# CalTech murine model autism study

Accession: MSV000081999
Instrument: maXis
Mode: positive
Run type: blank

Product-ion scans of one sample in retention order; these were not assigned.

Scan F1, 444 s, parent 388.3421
# short, ≤ 10 %
130.0954, 236.1310
# tall, > 40 %
129.0906, 388.3422

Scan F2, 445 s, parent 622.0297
# short, ≤ 10 %
125.9926, 166.9114, 167.0197, 204.0852, 229.0382, 345.9277, 352.9465, 360.0674, 374.9279, 393.7630, 412.9047, 474.9388, 525.9103, 565.3711, 613.0945
# medium, 10–40 %
288.9255, 311.9449, 540.0035, 540.1208, 619.3687, 620.3722
# tall, > 40 %
622.0297

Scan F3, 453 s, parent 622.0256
# short, ≤ 10 %
122.9886, 149.1312, 169.0949, 210.9234, 211.0254, 250.9646, 373.9593, 397.0672, 432.0949, 436.6693, 437.2164, 455.9760, 504.8787, 529.1243, 553.4146, 578.9850, 579.0302, 620.3734
# medium, 10–40 %
393.9730, 433.9778, 619.3607
# tall, > 40 %
622.0256

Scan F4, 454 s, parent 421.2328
# short, ≤ 10 %
110.0488, 118.0584, 148.9880, 151.0588, 163.1113, 198.9580, 204.9376, 210.0685, 233.9796, 250.8887, 258.9598, 270.9477, 288.9587, 313.9484, 336.7117, 356.8521, 376.0457, 381.9673, 414.9934
# medium, 10–40 %
146.9817, 419.1825
# tall, > 40 %
421.2312

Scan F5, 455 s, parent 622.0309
# short, ≤ 10 %
149.9431, 167.0229, 204.9679, 211.0361, 238.9090, 256.9301, 312.2940, 329.3955, 354.9315, 455.9857, 506.2773, 515.2751, 518.9677, 536.3736, 540.0117, 557.0055, 557.5174, 560.4827, 580.9673, 620.3810
# medium, 10–40 %
619.3680
# tall, > 40 %
622.0253

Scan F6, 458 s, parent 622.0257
# short, ≤ 10 %
210.9770, 227.0221, 245.9391, 285.9621, 326.0611, 353.9652, 365.2849, 425.4354, 449.8824, 451.8201, 467.0457, 526.5534, 530.9374, 540.0082, 561.0187, 572.3031, 577.1990, 598.0411, 619.3291
# medium, 10–40 %
619.3713, 620.3637
# tall, > 40 %
622.0252

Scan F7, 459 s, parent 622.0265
# short, ≤ 10 %
229.0383, 241.9370, 285.0832, 299.1472, 313.2334, 329.3661, 371.1682, 399.4121, 420.4948, 422.9005, 435.9910, 437.0882, 451.8603, 458.0639, 558.5055, 586.7402, 605.8604, 620.4395
# medium, 10–40 %
430.9854, 559.4879, 562.0275
# tall, > 40 %
622.0307

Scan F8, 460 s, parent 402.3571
# short, ≤ 10 %
116.9936, 195.8565, 273.0287, 282.9321, 286.9728, 290.8627, 299.1871, 302.2705, 337.2037, 359.0655, 370.0132, 376.9368, 390.3909, 400.3258
# medium, 10–40 %
143.1077, 161.9311, 195.0836, 264.0130, 284.2607, 333.9171
# tall, > 40 %
283.2661, 402.3559

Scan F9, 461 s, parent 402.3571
# short, ≤ 10 %
89.0265, 121.0973, 129.0169, 149.0427, 284.2667, 332.9916, 336.4006, 337.2053, 342.0585, 385.1442, 394.0316, 399.1562
# medium, 10–40 %
143.1066, 199.0510, 207.0830, 242.8990, 320.1132, 341.0967, 345.0653, 351.0677
# tall, > 40 %
283.2660, 402.3515

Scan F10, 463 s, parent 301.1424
# medium, 10–40 %
118.0385, 238.9493, 266.9675, 276.9560, 278.9267, 284.2604
# tall, > 40 %
99.9869, 143.0847, 217.0048, 226.1766, 277.2049, 279.9492, 281.1505, 284.1033, 297.0746, 299.3481

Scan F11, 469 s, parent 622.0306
# short, ≤ 10 %
232.9240, 243.9455, 244.9232, 321.9751, 351.9218, 393.9830, 442.5370, 476.5652, 478.5067, 481.4091, 536.0998, 540.9579, 541.0062, 544.1252, 555.1030, 563.0093, 591.2397, 592.5510, 619.3586
# medium, 10–40 %
287.9471, 506.9700
# tall, > 40 %
622.0299

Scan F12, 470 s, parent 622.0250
# short, ≤ 10 %
125.9823, 166.0120, 202.9541, 240.1362, 263.9133, 309.9577, 331.3432, 363.0687, 404.9254, 418.2302, 479.0188, 514.8233, 555.0010
# medium, 10–40 %
274.9331, 341.2881, 475.9762, 504.1136, 512.9903, 540.0067, 553.0161, 619.3720
# tall, > 40 %
622.0317

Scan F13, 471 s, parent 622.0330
# short, ≤ 10 %
166.0088, 186.9716, 246.9339, 267.9332, 270.9814, 294.9189, 311.9745, 312.9403, 329.9601, 338.2259, 447.0328, 447.9917, 534.5324, 539.9958, 589.1121, 589.5383, 595.8808
# medium, 10–40 %
245.9364, 402.8840, 537.0552, 619.3611
# tall, > 40 %
622.0258

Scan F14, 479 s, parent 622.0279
# medium, 10–40 %
84.0834, 193.0852, 194.9555, 198.9037, 210.8971, 226.9687, 343.8428, 347.9159, 365.9869, 366.3805, 373.9788, 391.9738, 393.9872, 415.0620, 455.9864, 485.2718, 506.9650, 529.0904, 544.3055, 558.0049, 619.3661
# tall, > 40 %
622.0234

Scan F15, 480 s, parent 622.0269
# short, ≤ 10 %
136.9207, 147.9558, 169.0046, 180.9951, 237.9573, 249.9599, 267.9172, 291.9286, 297.8971, 329.0360, 337.1066, 360.2218, 373.0164, 463.2882, 473.4684, 525.0352, 583.1772, 619.3217, 619.8099
# medium, 10–40 %
331.9551, 539.9979
# tall, > 40 %
622.0297

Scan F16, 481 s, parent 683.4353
# short, ≤ 10 %
132.0004, 156.0741, 180.0584, 187.0925, 234.8460, 234.8997, 331.1969, 423.9607, 428.9182, 469.3296, 508.5005, 540.1827, 552.8321, 583.8855, 589.1774, 603.8238, 611.3514, 618.0712, 623.0229, 625.8594, 654.4905
# tall, > 40 %
683.4297

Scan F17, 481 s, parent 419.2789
# short, ≤ 10 %
158.9306, 204.9307, 220.0637, 225.0297, 250.0794, 251.0067, 254.0590, 293.1374, 303.1469, 306.9474, 323.1284, 337.2043, 345.9053, 361.9550, 362.4133, 373.9169, 378.7572, 385.3014, 401.2325, 408.9545
# medium, 10–40 %
417.3721
# tall, > 40 %
419.2761

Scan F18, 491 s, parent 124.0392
# short, ≤ 10 %
96.0477
# tall, > 40 %
124.0397

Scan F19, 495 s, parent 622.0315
# short, ≤ 10 %
246.9210, 248.0011, 274.9247, 294.0111, 298.9304, 299.0753, 320.9260, 339.0339, 342.8581, 351.2231, 371.9720, 420.0152, 422.9723, 440.9537, 475.9748, 506.9267, 507.4673, 571.7673, 590.9360, 620.4387
# medium, 10–40 %
619.3677
# tall, > 40 %
622.0262

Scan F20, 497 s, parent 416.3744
# short, ≤ 10 %
119.0787, 138.1187, 167.0099, 195.0147, 207.0971, 256.2789, 259.9229, 262.1114, 265.9827, 277.0047, 294.9813, 317.1732, 329.8958, 334.9883, 359.2345, 369.0306, 374.6721, 374.9530, 397.2177, 414.2453
# tall, > 40 %
129.0903, 416.3725

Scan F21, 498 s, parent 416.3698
# short, ≤ 10 %
106.0836, 119.0912, 130.0934, 139.0542, 139.8634, 177.1074, 214.9485, 222.9409, 264.0064, 267.0379, 289.0066, 339.0343, 340.9107, 358.9294, 368.3524, 373.8154, 380.7472, 388.2617, 397.2470, 410.8380
# tall, > 40 %
129.0902, 416.3707

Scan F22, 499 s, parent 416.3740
# short, ≤ 10 %
131.0000, 176.8959, 187.0997, 296.9129, 306.9940, 307.2505, 319.2014, 340.2120, 344.8980, 349.2278, 367.9884, 371.0134, 373.2458, 374.6753, 379.7620, 382.9466, 391.2391, 397.2946, 408.1232, 414.3182
# tall, > 40 %
129.0915, 416.3757

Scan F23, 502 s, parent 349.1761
# short, ≤ 10 %
169.0062, 210.9338, 223.0410, 236.9394, 238.0361, 244.8824, 255.9772, 258.9984, 270.9613, 286.9210, 304.1465, 306.8967, 307.1592, 308.9149, 324.9478, 347.2236
# medium, 10–40 %
280.9630, 296.9552, 312.9689, 326.2260, 331.9435
# tall, > 40 %
349.1765

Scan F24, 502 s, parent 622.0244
# short, ≤ 10 %
131.0012, 180.9492, 190.0199, 210.9177, 245.9147, 245.9376, 280.9387, 341.3081, 450.4099, 480.8930, 483.1453, 523.2394, 528.0087, 572.0168, 609.9729
# medium, 10–40 %
212.9140, 523.4102, 540.0034, 579.0602, 619.3618, 619.4155
# tall, > 40 %
622.0288

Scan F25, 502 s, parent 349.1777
# short, ≤ 10 %
127.0188, 130.8762, 133.0994, 163.0019, 228.9115, 264.9696, 303.9135, 304.8774, 309.2137, 312.9401, 316.1043, 320.0682, 321.2747, 325.8795, 326.1676, 328.0149, 329.2199, 331.1649, 347.1161
# medium, 10–40 %
215.9138, 304.6676
# tall, > 40 %
349.1760

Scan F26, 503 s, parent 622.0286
# short, ≤ 10 %
172.8332, 227.9705, 243.8907, 271.3123, 274.8846, 340.9174, 348.9583, 370.9014, 372.8350, 393.9702, 426.9537, 464.1806, 499.8402, 509.9930, 558.0460, 580.3846, 597.3787
# medium, 10–40 %
540.0054, 592.7249, 619.3745, 619.4268
# tall, > 40 %
622.0284

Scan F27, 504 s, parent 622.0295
# short, ≤ 10 %
115.0397, 231.1241, 253.1921, 309.0752, 309.2126, 393.9654, 407.3101, 409.9050, 415.1636, 473.1800, 477.9918, 490.0709, 508.8337, 540.0179, 541.0198, 550.8463, 574.9326, 578.0956, 605.3202, 620.4526
# medium, 10–40 %
619.4446
# tall, > 40 %
622.0321

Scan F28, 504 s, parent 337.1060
# short, ≤ 10 %
139.0359, 155.1469, 166.0540, 179.0658, 181.0216, 244.9423, 267.1273, 270.9502, 272.8681, 289.1703, 289.8737, 296.9601, 307.1690, 332.9767
# medium, 10–40 %
156.0273, 219.0200, 290.1870, 316.1089, 323.0054, 329.1364, 335.2042
# tall, > 40 %
337.1052

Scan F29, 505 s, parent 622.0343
# medium, 10–40 %
152.8943, 211.0200, 254.9349, 263.9617, 265.9426, 312.9368, 318.9116, 392.9852, 402.4926, 405.9639, 407.9489, 505.8148, 530.2533, 540.0135, 568.7588, 576.1312, 611.5294, 619.3694, 620.2923, 620.3705, 620.4133
# tall, > 40 %
622.0294

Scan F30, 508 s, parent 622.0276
# short, ≤ 10 %
245.9402, 329.9640
# medium, 10–40 %
85.0280, 129.0244, 247.9344, 276.9617, 289.9457, 318.9699, 331.9008, 351.9545, 355.2095, 381.4329, 448.0738, 520.4678, 540.0063, 541.2276, 558.0052, 571.4887, 619.3622, 619.4565, 620.2897
# tall, > 40 %
622.0322

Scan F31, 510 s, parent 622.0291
# short, ≤ 10 %
98.9869, 99.0091, 271.9764, 273.0200, 274.1055, 309.0844, 329.9627, 353.1587, 367.2854, 392.8720, 410.7609, 511.8851, 519.2494, 561.1469, 620.3317
# medium, 10–40 %
155.0096, 212.9180, 410.9848, 508.9230, 540.0035, 557.9960
# tall, > 40 %
622.0251

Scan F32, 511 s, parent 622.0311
# short, ≤ 10 %
164.9640, 196.0051, 212.9163, 220.9415, 258.9866, 281.9505, 290.9266, 320.9518, 363.2086, 376.9648, 467.7484, 599.9910, 619.3643, 619.6546, 619.8818, 620.3336
# medium, 10–40 %
141.1368, 455.9908, 486.9870, 526.9724, 595.6445
# tall, > 40 %
622.0278

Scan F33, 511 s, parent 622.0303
# short, ≤ 10 %
205.9540, 227.9877, 237.9433, 244.9354, 344.2114, 347.2334, 411.9521, 423.3031, 461.4391, 484.4314, 491.0100, 512.0540, 540.0112, 553.4617, 589.5721, 596.9100, 619.0137, 619.3714
# medium, 10–40 %
401.9878, 540.9682, 619.4399
# tall, > 40 %
622.0283

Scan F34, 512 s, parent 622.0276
# short, ≤ 10 %
173.0224, 204.9217, 267.9473, 371.9713, 376.0674, 402.3441, 428.9505, 475.9933, 493.0154, 530.4269, 531.5354, 573.0087, 591.3250, 604.1315
# medium, 10–40 %
264.2486, 268.9088, 290.9802, 540.0112, 600.4105, 619.3918, 619.4437
# tall, > 40 %
622.0359

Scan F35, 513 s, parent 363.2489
# short, ≤ 10 %
169.8941, 197.0125, 272.9096, 283.9192, 295.9617, 305.0739, 323.0089, 324.8908, 339.1329, 340.2386, 345.0353, 360.7725
# medium, 10–40 %
144.0026, 146.8862, 190.9172, 224.9386, 248.9211, 282.0069, 292.9865, 316.9510, 328.0975
# tall, > 40 %
363.2495

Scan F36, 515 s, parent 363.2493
# short, ≤ 10 %
128.9503, 139.1083, 155.0041, 167.0010, 168.9853, 200.0220, 216.0241, 225.1172, 234.9667, 274.9191, 282.7656, 288.2060, 290.8799, 297.1122, 305.2422, 328.9835, 339.1042, 340.2289, 340.3761, 345.0061, 345.1299
# tall, > 40 %
363.2495

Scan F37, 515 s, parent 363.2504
# short, ≤ 10 %
148.8977, 168.8574, 184.1390, 187.0180, 216.0053, 277.0103, 292.9018, 302.2208, 303.0555, 309.0567, 315.1778, 315.9274, 316.1209, 316.9223, 339.3013, 340.2532, 355.2135, 359.0355, 360.9639, 361.2723
# medium, 10–40 %
361.1706
# tall, > 40 %
363.2515

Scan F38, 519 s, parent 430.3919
# short, ≤ 10 %
139.1097, 152.9561, 240.1085, 281.1746, 284.9381, 308.7846, 312.1887, 313.2774, 342.0916, 355.2052, 365.0016, 370.0281, 385.3365, 410.8298
# medium, 10–40 %
143.1041, 308.9811, 312.2890, 315.1597, 361.0750, 415.9339
# tall, > 40 %
311.2939, 430.3921

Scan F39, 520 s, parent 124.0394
# short, ≤ 10 %
123.0930
# medium, 10–40 %
123.0556, 124.0859
# tall, > 40 %
124.0394

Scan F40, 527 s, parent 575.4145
# short, ≤ 10 %
278.1005, 328.0816, 336.1391, 339.2185, 359.2339, 380.0659, 383.0087, 383.2650, 393.2134, 394.0140, 402.1281, 466.0952, 467.3929, 491.1435, 502.0242, 522.8719, 526.4927, 553.0934, 554.0028, 573.3705, 573.4556
# tall, > 40 %
575.4128

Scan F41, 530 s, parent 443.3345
# short, ≤ 10 %
105.0695, 133.1012, 134.9957, 153.0720, 170.9483, 182.9973, 197.9261, 226.9511, 246.9545, 263.0535, 276.9871, 316.2545, 348.2913, 365.9952, 386.8656, 395.2132, 410.8952, 415.9450, 423.0607, 434.2520, 440.8203
# tall, > 40 %
443.3318

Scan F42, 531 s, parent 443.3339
# short, ≤ 10 %
157.1213, 163.0851, 195.0194, 224.9873, 258.8370, 264.9796, 287.8801, 330.9156, 340.3210, 358.2216, 375.2558, 381.9227, 397.1980, 406.3165
# medium, 10–40 %
254.9115, 352.9012, 365.9746, 378.4597, 391.1075, 402.9783, 417.9134
# tall, > 40 %
443.3336

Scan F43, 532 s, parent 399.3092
# short, ≤ 10 %
134.0724, 174.9003, 205.0108, 231.1257, 241.0289, 244.1027, 259.0581, 269.9255, 290.8887, 333.0797, 334.0217, 339.2253, 344.3016, 352.0558, 359.9722, 362.9448, 375.1927, 378.0126, 394.0202
# medium, 10–40 %
135.0085, 338.2099
# tall, > 40 %
399.3139

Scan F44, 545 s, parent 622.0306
# short, ≤ 10 %
144.0723, 216.8697, 227.0144, 244.9260, 287.9586, 289.9510, 348.2564, 409.7149, 475.3901, 477.2946, 497.5752, 505.1309, 516.7588, 538.1282, 602.2377, 620.3786
# medium, 10–40 %
147.0489, 267.9393, 477.9893, 518.5820, 619.3714
# tall, > 40 %
622.0287

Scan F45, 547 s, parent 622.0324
# short, ≤ 10 %
143.0395, 273.0578, 277.0811, 287.9449, 312.8572, 375.1680, 478.1672, 491.0611, 540.0220, 573.3718
# medium, 10–40 %
245.1096, 331.9489, 351.9552, 418.8712, 508.5957, 517.1802, 567.7169, 576.5313, 619.1299, 619.4389, 620.3726
# tall, > 40 %
622.0304

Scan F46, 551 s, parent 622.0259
# short, ≤ 10 %
98.1042, 149.0025, 209.1401, 272.9025, 287.9442, 291.9365, 292.9635, 332.9499, 333.8801, 346.0918, 361.2888, 393.9777, 394.9767, 413.9671, 455.9909, 477.9807, 486.2119, 489.1040, 577.5787
# medium, 10–40 %
245.9388, 619.3670
# tall, > 40 %
622.0311

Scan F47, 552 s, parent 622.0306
# short, ≤ 10 %
162.9608, 246.9781, 278.0327, 288.0280, 291.9374, 304.9956, 309.9485, 336.9516, 393.9682, 394.8918, 402.1646, 445.0208, 525.6746, 543.3713, 547.7234, 574.0726, 605.1621
# medium, 10–40 %
260.9897, 281.9962, 355.1216, 619.3694
# tall, > 40 %
622.0302

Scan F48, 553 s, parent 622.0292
# short, ≤ 10 %
89.0586, 145.0460, 182.9336, 182.9746, 221.9367, 229.9199, 245.9389, 248.9777, 265.9418, 307.0152, 311.0007, 319.1673, 368.7645, 369.2625, 381.9536, 400.4476, 434.0167, 538.0594, 550.2192
# medium, 10–40 %
540.0172, 575.1802
# tall, > 40 %
622.0308

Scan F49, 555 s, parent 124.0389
# medium, 10–40 %
123.0573, 124.0880
# tall, > 40 %
124.0400

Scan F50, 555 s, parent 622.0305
# short, ≤ 10 %
143.1097, 156.0583, 186.9621, 248.9178, 265.9396, 269.9990, 290.9224, 406.9310, 427.7133, 432.9984, 542.7067, 575.1951, 603.6462, 620.3697
# medium, 10–40 %
143.0414, 305.1893, 494.9373, 503.0018, 506.9449, 539.9944, 619.3535
# tall, > 40 %
622.0337

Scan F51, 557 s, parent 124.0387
# short, ≤ 10 %
116.9746
# tall, > 40 %
124.0393

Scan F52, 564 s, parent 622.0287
# short, ≤ 10 %
108.0846, 136.9954, 149.9459, 236.0398, 250.9858, 331.9519, 351.9341, 351.9586, 380.9291, 414.7613, 418.9675, 435.9867, 475.9830, 477.9855, 510.9937, 558.0170, 574.9362, 580.0581, 583.9093
# medium, 10–40 %
540.0000, 619.3644
# tall, > 40 %
622.0347

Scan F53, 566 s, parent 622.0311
# short, ≤ 10 %
189.9543, 251.9236, 282.9407, 288.9323, 323.2619, 351.9638, 368.9717, 556.0631, 582.0806, 594.2101, 618.5912
# medium, 10–40 %
81.0709, 95.0883, 137.0632, 352.0378, 352.9369, 423.3747, 427.2107, 464.0369, 478.9703, 619.3414
# tall, > 40 %
622.0298

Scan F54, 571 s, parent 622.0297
# short, ≤ 10 %
147.9526, 245.9333, 248.9840, 250.9126, 276.0130, 371.9973, 386.8860, 476.0109, 480.1061, 486.7912, 505.1147, 541.2034, 565.1207, 571.4825, 602.3548, 619.3848
# medium, 10–40 %
237.1122, 247.9324, 285.9510, 540.0038, 558.0194
# tall, > 40 %
622.0280

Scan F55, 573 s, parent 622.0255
# short, ≤ 10 %
80.9538, 101.0662, 137.0629, 188.9785, 191.9544, 195.0202, 212.9090, 233.9959, 246.0229, 251.0185, 368.9472, 415.0168, 455.9619, 477.9732, 479.1007, 555.9423, 589.0765, 606.3920, 618.8937, 619.4025
# medium, 10–40 %
475.9905
# tall, > 40 %
622.0287

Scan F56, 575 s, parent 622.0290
# short, ≤ 10 %
83.0514, 241.9445, 244.9115, 246.9210, 247.9714, 310.9410, 317.7197, 536.6658, 540.0178, 545.5780, 562.8351, 568.4982, 576.6149, 601.0557, 603.1278, 618.4565
# medium, 10–40 %
258.1553, 309.9631, 393.9626, 619.2977, 619.3791
# tall, > 40 %
622.0289

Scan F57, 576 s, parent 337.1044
# short, ≤ 10 %
184.9948, 188.9155, 190.0383, 220.1689, 220.8763, 231.9501, 293.8679, 298.1505, 299.0582, 302.8057, 308.8624
# medium, 10–40 %
185.1090, 186.0186, 266.9810, 268.8594, 335.2271, 335.2519
# tall, > 40 %
337.1045

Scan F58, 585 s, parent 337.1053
# short, ≤ 10 %
98.9775, 167.1082, 220.8670, 242.8691, 277.2109, 287.1996, 294.9273, 313.1990, 314.2030, 331.2153, 335.2564
# medium, 10–40 %
115.0185, 175.9969, 184.8884, 189.1597, 189.9688, 236.9180, 291.0953, 308.8973, 317.2437
# tall, > 40 %
337.1044

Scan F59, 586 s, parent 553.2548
# short, ≤ 10 %
119.0889, 159.0224, 232.9306, 248.9418, 272.8604, 334.8142, 338.1716, 379.0492, 379.7288, 411.0202, 425.0398, 438.1145, 464.8698, 473.8019, 480.9870, 515.9002, 528.4883, 530.8546, 539.9949, 544.2527
# medium, 10–40 %
537.0026
# tall, > 40 %
553.2545

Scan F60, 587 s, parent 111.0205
# short, ≤ 10 %
107.0126, 108.9722
# medium, 10–40 %
79.0188, 87.0034, 88.0043, 91.0100, 92.9050, 97.0269, 98.0079
# tall, > 40 %
97.0098, 100.0172, 106.0155, 109.0180

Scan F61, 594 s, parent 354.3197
# short, ≤ 10 %
266.7365, 313.2628, 331.0529, 334.6947, 335.2291
# medium, 10–40 %
77.0042, 83.0834, 129.0772, 200.0555, 226.0673, 243.1034, 243.7546, 295.2245, 295.2745, 309.0363, 313.2989, 320.2930, 332.2302, 343.1523, 349.3220
# tall, > 40 %
331.3001, 354.3193

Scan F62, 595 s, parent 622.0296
# short, ≤ 10 %
118.0718, 133.1081, 219.2534, 221.9613, 265.9447, 445.7548, 475.9886, 478.0140, 478.9949, 496.4270, 510.2505, 523.6855, 577.7457, 619.3922
# medium, 10–40 %
206.9576, 232.9235, 242.2411, 393.9674, 417.2306, 443.2388, 619.3433
# tall, > 40 %
622.0258

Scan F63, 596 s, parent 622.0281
# short, ≤ 10 %
148.9413, 172.9155, 175.1373, 212.9133, 245.9291, 262.1886, 274.8383, 278.0124, 286.9256, 315.0319, 315.0935, 416.9525, 446.9581, 447.0994, 449.8613, 503.1688, 563.0454, 577.3769, 601.9966, 620.0589
# medium, 10–40 %
620.3839
# tall, > 40 %
622.0292
